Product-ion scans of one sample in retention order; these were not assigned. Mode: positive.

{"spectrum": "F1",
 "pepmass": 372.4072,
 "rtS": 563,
 "peakList": [[331.261, 999], [347.188, 215], [149.949, 212], [332.258, 200], [183.143, 188], [268.266, 184], [330.176, 184], [145.104, 180], [163.146, 176], [290.080, 176], [201.021, 172], [259.260, 172], [155.052, 165], [205.081, 165], [287.976, 165], [301.948, 165], [233.050, 157], [355.204, 149]]}

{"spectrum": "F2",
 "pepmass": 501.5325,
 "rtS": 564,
 "peakList": [[499.338, 999], [226.954, 987], [397.350, 941], [457.286, 804], [482.101, 735], [232.073, 723], [225.228, 666], [453.376, 666], [195.101, 609], [485.138, 597], [398.358, 551], [311.236, 540], [350.320, 528], [345.248, 517], [457.333, 517], [483.347, 505], [175.109, 494], [215.096, 494]]}

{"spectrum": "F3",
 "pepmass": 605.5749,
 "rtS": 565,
 "peakList": [[559.395, 999], [603.417, 533], [560.397, 472], [587.434, 383], [541.387, 273], [588.435, 261], [279.192, 251], [262.193, 233], [335.256, 228], [503.373, 188], [518.392, 186], [309.165, 179], [351.204, 176], [485.357, 174], [602.476, 160], [365.227, 150], [99.082, 146], [561.397, 141]]}

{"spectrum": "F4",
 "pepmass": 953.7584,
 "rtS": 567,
 "peakList": [[479.259, 999], [365.189, 646], [611.348, 611], [593.328, 586], [480.266, 532], [708.405, 527], [383.203, 487], [612.342, 452], [725.412, 442], [707.404, 427], [497.271, 413], [226.949, 378], [270.136, 318], [821.457, 313], [498.286, 298], [430.921, 283], [597.136, 278], [592.875, 258]]}

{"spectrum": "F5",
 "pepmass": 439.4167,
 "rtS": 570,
 "peakList": [[437.233, 999], [437.338, 397], [308.804, 202], [226.951, 178], [423.405, 178], [347.298, 174], [421.360, 174], [301.198, 171], [288.922, 167], [406.713, 167], [195.065, 164], [308.221, 164], [121.094, 160], [234.111, 157], [93.064, 153], [99.044, 153], [153.170, 153], [375.283, 153]]}

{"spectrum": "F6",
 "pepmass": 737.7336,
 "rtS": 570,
 "peakList": [[734.521, 999], [375.285, 865], [735.535, 803], [735.451, 752], [733.544, 690], [229.196, 628], [181.086, 618], [300.184, 567], [356.258, 556], [443.097, 556], [493.336, 556], [459.160, 505], [339.196, 484], [425.348, 484], [495.265, 484], [600.179, 474], [677.511, 464], [225.225, 453]]}

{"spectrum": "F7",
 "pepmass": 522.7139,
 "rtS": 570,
 "peakList": [[520.317, 999], [422.284, 653], [483.337, 653], [520.449, 642], [151.074, 622], [519.805, 612], [459.283, 551], [173.092, 530], [322.877, 530], [437.290, 520], [217.152, 510], [520.190, 489], [446.815, 479], [353.178, 469], [454.036, 469], [520.583, 469], [318.903, 459], [520.272, 459]]}

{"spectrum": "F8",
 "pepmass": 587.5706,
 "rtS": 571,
 "peakList": [[585.404, 999], [263.157, 640], [569.419, 601], [488.377, 543], [334.307, 533], [205.160, 524], [353.271, 524], [507.266, 514], [223.130, 504], [317.207, 495], [319.223, 495], [444.291, 495], [584.431, 495], [200.823, 485], [220.942, 485], [189.073, 466], [294.137, 466], [316.187, 466]]}

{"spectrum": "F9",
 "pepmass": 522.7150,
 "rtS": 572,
 "peakList": [[520.358, 999], [235.204, 734], [257.101, 686], [97.099, 662], [305.276, 650], [345.313, 650], [520.583, 650], [331.250, 638], [447.353, 638], [455.292, 626], [207.171, 614], [316.204, 614], [391.194, 614], [320.876, 602], [327.196, 602], [444.353, 590], [346.693, 578], [200.102, 566]]}

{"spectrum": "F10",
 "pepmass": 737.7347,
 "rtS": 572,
 "peakList": [[735.444, 999], [375.288, 969], [735.387, 666], [401.939, 636], [735.341, 626], [335.140, 595], [521.883, 585], [735.532, 585], [734.540, 575], [362.193, 545], [367.220, 545], [519.377, 545], [258.273, 535], [353.200, 535], [440.319, 535], [723.509, 535], [288.917, 525], [341.250, 525]]}

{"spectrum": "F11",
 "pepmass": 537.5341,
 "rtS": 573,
 "peakList": [[265.219, 999], [535.304, 951], [535.384, 892], [155.116, 761], [453.769, 761], [369.224, 737], [235.207, 702], [149.133, 690], [449.324, 690], [409.236, 678], [521.428, 678], [443.355, 642], [233.115, 630], [262.921, 630], [265.187, 630], [471.234, 618], [235.091, 594], [360.230, 594]]}

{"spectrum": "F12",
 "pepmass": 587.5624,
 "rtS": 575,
 "peakList": [[585.411, 999], [553.499, 461], [454.385, 444], [552.499, 367], [441.316, 309], [453.289, 309], [228.018, 287], [176.094, 278], [454.351, 269], [468.435, 269], [569.412, 264], [475.225, 255], [295.232, 251], [436.388, 246], [236.013, 242], [149.060, 229], [499.487, 229], [133.084, 224]]}

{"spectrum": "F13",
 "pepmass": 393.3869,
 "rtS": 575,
 "peakList": [[333.280, 999], [159.121, 635], [227.181, 578], [194.115, 443], [105.072, 400], [377.319, 400], [147.116, 393], [147.138, 393], [264.193, 385], [327.195, 371], [290.286, 357], [353.222, 357], [148.127, 350], [365.320, 343], [197.123, 321], [199.170, 321], [253.203, 321], [268.264, 321]]}

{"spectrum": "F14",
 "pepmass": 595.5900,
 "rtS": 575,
 "peakList": [[593.322, 999], [147.123, 703], [525.272, 653], [321.280, 623], [465.357, 613], [592.393, 584], [107.089, 524], [394.182, 514], [405.052, 504], [64.007, 495], [265.145, 495], [262.208, 485], [129.990, 475], [227.160, 475], [243.174, 475], [305.254, 475], [307.232, 475], [534.182, 475]]}

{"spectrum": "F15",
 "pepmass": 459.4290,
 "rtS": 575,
 "peakList": [[393.300, 999], [421.308, 984], [456.281, 881], [161.100, 822], [418.253, 764], [289.087, 749], [111.112, 735], [129.086, 720], [344.252, 705], [232.093, 690], [263.104, 690], [412.809, 690], [149.131, 661], [221.229, 661], [315.196, 661], [379.326, 661], [385.254, 661], [457.415, 661]]}

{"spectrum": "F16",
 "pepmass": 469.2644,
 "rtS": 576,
 "peakList": [[335.219, 999], [466.534, 928], [467.537, 784], [275.199, 333], [467.433, 178], [225.220, 133], [336.223, 133], [253.216, 119], [276.203, 107], [95.085, 69], [123.117, 68], [155.142, 67], [337.223, 67], [116.052, 63], [397.348, 63], [151.150, 62], [207.209, 60], [404.276, 58]]}

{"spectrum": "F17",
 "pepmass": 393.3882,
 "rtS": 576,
 "peakList": [[333.273, 999], [289.287, 316], [118.080, 304], [157.102, 289], [391.225, 289], [243.202, 211], [133.097, 207], [60.031, 203], [161.128, 203], [329.246, 203], [149.136, 191], [171.116, 187], [362.189, 187], [120.986, 183], [159.086, 183], [317.171, 183], [377.355, 183], [130.096, 176]]}

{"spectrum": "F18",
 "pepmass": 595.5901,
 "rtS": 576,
 "peakList": [[593.419, 999], [593.495, 812], [184.885, 794], [395.364, 672], [421.711, 607], [592.395, 607], [127.115, 579], [125.102, 523], [534.357, 514], [231.069, 495], [252.151, 495], [592.480, 486], [216.100, 467], [349.180, 457], [380.411, 457], [282.280, 448], [123.116, 439], [197.040, 439]]}

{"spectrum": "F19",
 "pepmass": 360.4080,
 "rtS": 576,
 "peakList": [[105.070, 999], [226.953, 546], [122.094, 486], [233.085, 386], [106.074, 380], [109.105, 366], [210.120, 366], [167.038, 360], [282.267, 360], [101.860, 353], [187.157, 346], [162.160, 340], [308.839, 340], [117.066, 300], [149.028, 300], [191.188, 293], [268.292, 286], [123.041, 280]]}

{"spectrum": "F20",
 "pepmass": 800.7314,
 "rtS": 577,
 "peakList": [[624.516, 999], [625.525, 464], [360.322, 230], [441.370, 215], [382.297, 119], [667.545, 115], [226.953, 113], [303.058, 111], [486.390, 111], [158.959, 109], [375.280, 109], [181.098, 107], [495.387, 107], [626.602, 107], [534.315, 104], [661.457, 104], [424.137, 102], [767.487, 102]]}

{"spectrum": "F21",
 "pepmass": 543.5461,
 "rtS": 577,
 "peakList": [[541.381, 999], [398.290, 737], [523.416, 592], [176.147, 524], [177.128, 514], [499.470, 514], [435.078, 504], [266.995, 495], [353.270, 495], [449.295, 495], [262.140, 485], [541.334, 485], [349.105, 475], [184.885, 465], [253.008, 465], [285.210, 465], [105.069, 456], [349.180, 456]]}

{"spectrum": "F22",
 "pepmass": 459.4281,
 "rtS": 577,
 "peakList": [[418.249, 999], [107.101, 689], [142.959, 678], [445.382, 655], [218.126, 643], [417.746, 632], [456.353, 632], [133.093, 609], [196.089, 609], [282.274, 609], [259.153, 551], [444.391, 551], [194.121, 540], [451.812, 528], [257.075, 505], [393.304, 505], [418.737, 505], [214.005, 482]]}

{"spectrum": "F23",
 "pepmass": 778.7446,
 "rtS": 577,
 "peakList": [[602.537, 999], [282.276, 580], [603.537, 536], [584.522, 397], [264.267, 376], [469.154, 368], [265.250, 343], [471.152, 334], [585.533, 260], [566.509, 235], [604.544, 233], [760.569, 183], [470.165, 155], [267.229, 144], [300.290, 144], [308.257, 134], [155.141, 129], [548.499, 127]]}

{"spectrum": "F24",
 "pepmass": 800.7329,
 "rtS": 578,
 "peakList": [[624.517, 999], [625.518, 446], [626.527, 194], [360.326, 119], [443.371, 90], [798.418, 88], [441.361, 82], [469.158, 78], [142.942, 73], [566.503, 73], [361.326, 70], [601.451, 67], [123.000, 65], [666.515, 65], [387.153, 64], [643.199, 64], [100.081, 63], [133.103, 62]]}

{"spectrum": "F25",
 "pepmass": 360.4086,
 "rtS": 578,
 "peakList": [[105.070, 999], [158.963, 463], [149.019, 311], [123.106, 262], [122.099, 246], [226.950, 238], [319.194, 197], [122.978, 184], [286.320, 176], [55.908, 172], [103.056, 172], [177.913, 164], [88.109, 160], [256.266, 160], [180.099, 152], [319.045, 152], [341.295, 152], [271.225, 147]]}

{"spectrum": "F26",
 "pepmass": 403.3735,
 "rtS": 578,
 "peakList": [[360.321, 999], [321.275, 882], [401.276, 787], [129.988, 740], [400.309, 705], [217.193, 681], [325.284, 646], [137.101, 611], [369.312, 552], [179.179, 540], [357.216, 529], [119.086, 517], [387.326, 517], [159.112, 505], [238.178, 494], [358.888, 494], [371.319, 494], [213.049, 482]]}

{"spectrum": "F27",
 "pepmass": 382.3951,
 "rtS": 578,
 "peakList": [[125.136, 999], [345.158, 814], [307.285, 799], [350.297, 753], [345.309, 692], [169.157, 661], [382.393, 661], [379.329, 645], [195.118, 599], [317.292, 599], [95.090, 584], [319.215, 584], [380.284, 584], [271.239, 569], [302.141, 569], [380.151, 569], [107.967, 553], [314.664, 553]]}

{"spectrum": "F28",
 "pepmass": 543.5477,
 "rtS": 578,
 "peakList": [[541.384, 999], [470.156, 849], [363.292, 729], [462.240, 709], [529.369, 599], [239.194, 569], [144.079, 529], [267.210, 529], [111.082, 519], [289.185, 509], [143.045, 489], [182.187, 479], [350.375, 479], [394.661, 479], [99.084, 469], [398.298, 469], [409.263, 469], [411.223, 469]]}

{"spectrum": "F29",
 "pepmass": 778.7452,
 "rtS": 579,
 "peakList": [[602.534, 999], [282.279, 383], [603.540, 320], [584.523, 242], [264.267, 211], [265.251, 109], [283.282, 108], [300.287, 81], [566.512, 76], [585.524, 73], [760.563, 70], [308.256, 64], [604.533, 57], [567.514, 55], [419.332, 50], [301.291, 49], [548.504, 48], [605.551, 47]]}

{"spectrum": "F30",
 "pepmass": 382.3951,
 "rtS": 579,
 "peakList": [[355.341, 999], [109.101, 666], [333.244, 586], [144.885, 563], [380.278, 551], [197.232, 540], [147.080, 528], [125.091, 517], [201.127, 517], [379.294, 517], [136.117, 494], [141.041, 494], [163.150, 494], [344.156, 494], [122.101, 483], [132.085, 483], [260.246, 471], [280.801, 460]]}

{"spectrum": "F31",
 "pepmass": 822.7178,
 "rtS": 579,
 "peakList": [[466.539, 999], [382.301, 795], [804.507, 738], [383.316, 715], [375.182, 590], [170.126, 568], [184.893, 556], [403.280, 556], [511.332, 556], [520.280, 556], [173.852, 545], [509.350, 545], [757.383, 534], [411.350, 522], [304.747, 511], [315.083, 511], [327.188, 511], [403.344, 511]]}

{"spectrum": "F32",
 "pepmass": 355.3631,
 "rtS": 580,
 "peakList": [[353.303, 999], [226.028, 773], [201.031, 599], [307.258, 586], [321.284, 586], [121.100, 573], [288.928, 560], [215.104, 546], [319.169, 506], [331.308, 506], [353.371, 493], [135.116, 480], [235.067, 480], [326.348, 480], [287.148, 466]]}

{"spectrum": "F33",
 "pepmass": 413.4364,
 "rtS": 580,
 "peakList": [[411.302, 999], [411.337, 999], [122.061, 966], [337.840, 884], [216.182, 868], [356.280, 868], [251.160, 852], [151.147, 803], [144.098, 786], [355.338, 786], [226.175, 770], [143.871, 753], [399.350, 753], [397.349, 737], [399.314, 737], [157.100, 721], [235.210, 721], [344.843, 721]]}

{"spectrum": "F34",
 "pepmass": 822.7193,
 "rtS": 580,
 "peakList": [[262.260, 999], [596.299, 899], [469.288, 761], [346.130, 749], [819.510, 687], [269.093, 674], [287.034, 649], [570.473, 649], [804.532, 649], [805.543, 637], [459.244, 625], [804.670, 587], [249.130, 562], [277.212, 562], [804.494, 562], [224.150, 537], [312.247, 537], [385.242, 537]]}

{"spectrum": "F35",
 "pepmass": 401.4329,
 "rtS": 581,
 "peakList": [[161.100, 999], [149.132, 948], [383.331, 907], [227.175, 825], [193.188, 785], [399.304, 785], [399.273, 775], [389.782, 662], [134.107, 652], [225.159, 611], [141.069, 581], [199.151, 571], [165.021, 561], [171.118, 561], [329.073, 561], [335.121, 561], [372.950, 551], [219.215, 520]]}

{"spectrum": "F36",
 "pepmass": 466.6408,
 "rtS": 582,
 "peakList": [[423.324, 999], [242.288, 827], [214.256, 689], [464.315, 677], [408.770, 666], [464.372, 631], [165.059, 620], [134.091, 608], [135.112, 585], [392.005, 585], [394.411, 562], [307.183, 540], [304.230, 528], [385.176, 528], [463.786, 528], [399.243, 517], [179.141, 505], [357.238, 505]]}

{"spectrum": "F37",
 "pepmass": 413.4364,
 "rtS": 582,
 "peakList": [[353.285, 999], [411.305, 971], [394.356, 802], [375.294, 788], [125.129, 760], [289.216, 760], [161.095, 732], [399.307, 703], [121.070, 662], [199.143, 647], [212.086, 647], [354.345, 619], [411.352, 591], [95.081, 577], [361.311, 577], [175.112, 563], [397.178, 563], [161.131, 535]]}

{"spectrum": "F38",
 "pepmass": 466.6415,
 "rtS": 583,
 "peakList": [[464.307, 999], [463.305, 588], [424.320, 316], [423.321, 267], [160.107, 262], [440.540, 258], [302.746, 253], [289.290, 240], [142.061, 226], [346.252, 226], [182.891, 217], [464.454, 217], [314.692, 212], [424.375, 212], [158.833, 208], [242.296, 208], [360.257, 208], [358.164, 203]]}

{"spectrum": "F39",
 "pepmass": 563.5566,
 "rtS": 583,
 "peakList": [[561.405, 999], [311.218, 916], [226.953, 793], [560.394, 677], [546.461, 512], [561.326, 487], [362.931, 463], [497.307, 454], [234.116, 446], [280.118, 438], [309.199, 438], [151.152, 429], [547.406, 429], [550.499, 405], [135.114, 396], [459.299, 396], [524.386, 396], [125.094, 380]]}

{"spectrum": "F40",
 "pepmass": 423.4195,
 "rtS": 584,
 "peakList": [[380.286, 999], [379.282, 446], [421.344, 220], [381.289, 202], [173.100, 136], [193.163, 91], [138.061, 85], [173.136, 76], [417.748, 76], [128.064, 68], [321.137, 68], [169.159, 67], [352.310, 65], [226.956, 64], [297.276, 61], [119.083, 60], [123.121, 60], [215.090, 60]]}

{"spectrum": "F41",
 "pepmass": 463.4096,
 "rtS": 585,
 "peakList": [[423.321, 999], [461.363, 649], [254.253, 570], [243.288, 473], [335.062, 464], [419.250, 447], [420.750, 438], [426.257, 438], [123.121, 429], [419.739, 429], [185.028, 403], [292.299, 403], [397.225, 403], [427.100, 403], [192.950, 394], [241.084, 385], [242.276, 385], [202.872, 368]]}

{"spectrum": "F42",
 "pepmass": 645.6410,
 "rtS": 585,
 "peakList": [[379.289, 999], [359.162, 838], [281.138, 793], [466.520, 793], [446.174, 779], [398.185, 734], [556.375, 720], [373.276, 706], [591.395, 706], [226.947, 691], [233.079, 691], [158.961, 676], [227.958, 676], [268.972, 676], [341.271, 676], [425.219, 676], [359.192, 661], [420.114, 661]]}

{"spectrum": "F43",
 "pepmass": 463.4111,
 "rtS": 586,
 "peakList": [[135.113, 999], [242.290, 974], [371.298, 703], [351.860, 691], [419.737, 691], [137.063, 666], [181.052, 641], [423.330, 629], [327.183, 617], [173.133, 604], [257.939, 604], [139.078, 592], [212.235, 592], [461.282, 592], [403.274, 580], [406.232, 543], [461.355, 518], [141.165, 506]]}

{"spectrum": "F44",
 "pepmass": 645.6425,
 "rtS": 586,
 "peakList": [[643.475, 999], [275.160, 491], [643.424, 491], [643.331, 466], [187.137, 450], [104.979, 441], [162.994, 441], [597.423, 441], [253.063, 433], [445.366, 433], [461.354, 433], [557.307, 425], [601.378, 416], [94.066, 400], [215.129, 400], [393.205, 400], [615.409, 400], [142.939, 391]]}

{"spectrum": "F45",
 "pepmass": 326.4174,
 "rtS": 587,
 "peakList": [[256.263, 999], [125.104, 333], [271.105, 312], [173.099, 296], [286.304, 259], [102.093, 254], [263.042, 238], [285.867, 238], [314.923, 238], [114.092, 211], [241.058, 201], [257.280, 196], [163.141, 190], [263.271, 190], [286.129, 185], [324.293, 164]]}

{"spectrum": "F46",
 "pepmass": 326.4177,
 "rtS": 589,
 "peakList": [[256.262, 999], [102.089, 380], [139.109, 243], [257.266, 228], [86.878, 216], [111.117, 201], [95.090, 198], [96.969, 194], [286.314, 182], [182.103, 178], [311.317, 171], [186.188, 167], [254.242, 163], [158.160, 159], [255.163, 159], [289.183, 152], [304.933, 152], [324.224, 148]]}

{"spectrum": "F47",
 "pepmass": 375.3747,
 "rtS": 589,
 "peakList": [[143.008, 999], [297.285, 944], [203.180, 907], [320.263, 888], [255.268, 869], [149.023, 851], [373.794, 795], [315.265, 777], [158.967, 758], [305.152, 758], [373.313, 758], [149.130, 740], [335.192, 740], [372.687, 740], [373.274, 740], [274.698, 721], [217.098, 684], [332.825, 647]]}

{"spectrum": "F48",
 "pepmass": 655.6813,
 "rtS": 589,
 "peakList": [[653.400, 999], [367.321, 622], [653.247, 622], [653.444, 603], [314.390, 575], [143.035, 566], [189.162, 537], [590.485, 537], [289.187, 509], [307.265, 509], [310.826, 509], [265.186, 500], [180.100, 490], [257.093, 490], [652.604, 490], [622.294, 481], [620.414, 471], [497.814, 453]]}

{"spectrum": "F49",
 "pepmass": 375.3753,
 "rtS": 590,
 "peakList": [[373.107, 999], [333.275, 883], [149.023, 407], [205.033, 399], [209.119, 399], [365.299, 392], [321.004, 384], [181.001, 376], [195.119, 376], [300.026, 376], [333.323, 376], [319.225, 369], [251.127, 361], [304.027, 361], [345.943, 353], [327.057, 346], [334.290, 346], [99.079, 330]]}

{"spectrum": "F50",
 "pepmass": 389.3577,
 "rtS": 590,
 "peakList": [[319.224, 999], [387.233, 847], [259.203, 440], [349.325, 418], [237.218, 391], [266.175, 380], [371.217, 358], [348.321, 342], [350.339, 282], [387.356, 282], [105.073, 277], [167.032, 277], [236.211, 261], [123.116, 250], [283.252, 223], [320.231, 223], [320.869, 217], [329.243, 206]]}

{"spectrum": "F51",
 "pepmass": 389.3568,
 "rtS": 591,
 "peakList": [[319.224, 999], [387.280, 737], [371.217, 486], [259.203, 469], [135.119, 357], [304.242, 352], [320.229, 340], [251.174, 329], [362.729, 318], [387.141, 301], [372.230, 296], [186.889, 285], [145.098, 279], [195.069, 268], [250.003, 268], [387.109, 268], [387.193, 268], [138.132, 262]]}

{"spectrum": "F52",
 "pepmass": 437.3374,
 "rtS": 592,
 "peakList": [[395.291, 999], [367.320, 817], [368.320, 806], [435.222, 806], [128.932, 681], [97.071, 590], [435.384, 579], [245.100, 556], [414.293, 556], [434.362, 545], [435.354, 533], [195.116, 522], [205.170, 522], [249.258, 522], [203.174, 511], [131.080, 465], [405.331, 465], [200.982, 443]]}

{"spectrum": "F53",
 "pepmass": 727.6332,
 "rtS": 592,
 "peakList": [[189.091, 999], [176.992, 926], [375.358, 882], [226.953, 867], [680.450, 852], [361.321, 808], [646.337, 808], [311.068, 749], [165.084, 734], [338.157, 720], [375.274, 705], [444.217, 705], [521.344, 676], [686.440, 676], [152.107, 661], [397.327, 661], [404.338, 661], [447.321, 661]]}

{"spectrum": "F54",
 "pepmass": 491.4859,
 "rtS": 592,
 "peakList": [[489.354, 999], [270.313, 513], [120.077, 380], [372.334, 373], [191.019, 353], [218.131, 333], [137.093, 320], [144.995, 320], [488.330, 320], [488.830, 320], [144.071, 313], [294.218, 300], [425.197, 300], [455.323, 300], [473.355, 300], [271.319, 293], [449.099, 286], [143.110, 280]]}

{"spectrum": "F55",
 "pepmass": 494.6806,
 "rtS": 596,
 "peakList": [[491.378, 999], [492.550, 967], [369.205, 924], [350.337, 870], [226.951, 763], [453.342, 698], [418.216, 677], [492.373, 677], [311.161, 634], [352.227, 613], [345.996, 602], [351.351, 602], [263.205, 591], [431.263, 580], [153.021, 569], [456.314, 569], [173.091, 559], [308.268, 559]]}

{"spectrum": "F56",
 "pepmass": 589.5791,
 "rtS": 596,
 "peakList": [[587.420, 999], [319.227, 404], [333.278, 392], [335.219, 244], [334.291, 222], [437.340, 188], [520.292, 179], [487.324, 175], [586.422, 175], [283.173, 172], [311.225, 172], [198.133, 166], [167.066, 163], [289.191, 163], [429.262, 163], [523.010, 157], [372.204, 153], [586.263, 150]]}

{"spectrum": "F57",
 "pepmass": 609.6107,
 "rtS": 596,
 "peakList": [[607.455, 999], [477.316, 483], [439.367, 456], [606.414, 449], [539.372, 422], [295.051, 375], [607.388, 375], [175.029, 362], [606.561, 362], [341.217, 349], [183.133, 342], [217.157, 342], [271.084, 342], [576.471, 342], [213.159, 335], [327.148, 329], [316.211, 322], [419.152, 322]]}

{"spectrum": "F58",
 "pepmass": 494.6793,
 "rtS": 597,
 "peakList": [[453.331, 999], [492.550, 438], [226.955, 238], [242.280, 238], [175.962, 222], [492.288, 219], [454.334, 209], [491.369, 203], [477.386, 200], [430.925, 187], [362.897, 181], [411.182, 178], [135.081, 171], [149.133, 171], [163.132, 168], [244.174, 168], [462.408, 168], [167.072, 165]]}

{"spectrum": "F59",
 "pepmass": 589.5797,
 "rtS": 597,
 "peakList": [[453.327, 999], [587.435, 956], [143.071, 802], [327.202, 717], [179.106, 529], [133.105, 521], [178.066, 504], [454.347, 478], [520.247, 478], [281.250, 427], [148.107, 418], [188.113, 418], [193.113, 418], [267.125, 418], [305.139, 418], [554.363, 418], [557.394, 410], [183.120, 401]]}

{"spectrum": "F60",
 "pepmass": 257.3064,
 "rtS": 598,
 "peakList": [[229.215, 999], [247.223, 222], [230.220, 206], [133.084, 128], [248.225, 124], [215.145, 101], [196.063, 95], [179.106, 90], [62.052, 85], [117.090, 80], [135.115, 78], [149.150, 77], [150.141, 77], [145.129, 73], [191.178, 73], [255.120, 70], [101.056, 61], [170.045, 60]]}

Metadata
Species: Cyanobacteria
Instrument: maXis
Preparation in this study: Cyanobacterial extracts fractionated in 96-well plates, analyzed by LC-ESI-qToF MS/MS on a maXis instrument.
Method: LC-ESI-qToF MS/MS, maXis
Title: Cyanobacteria
MassIVE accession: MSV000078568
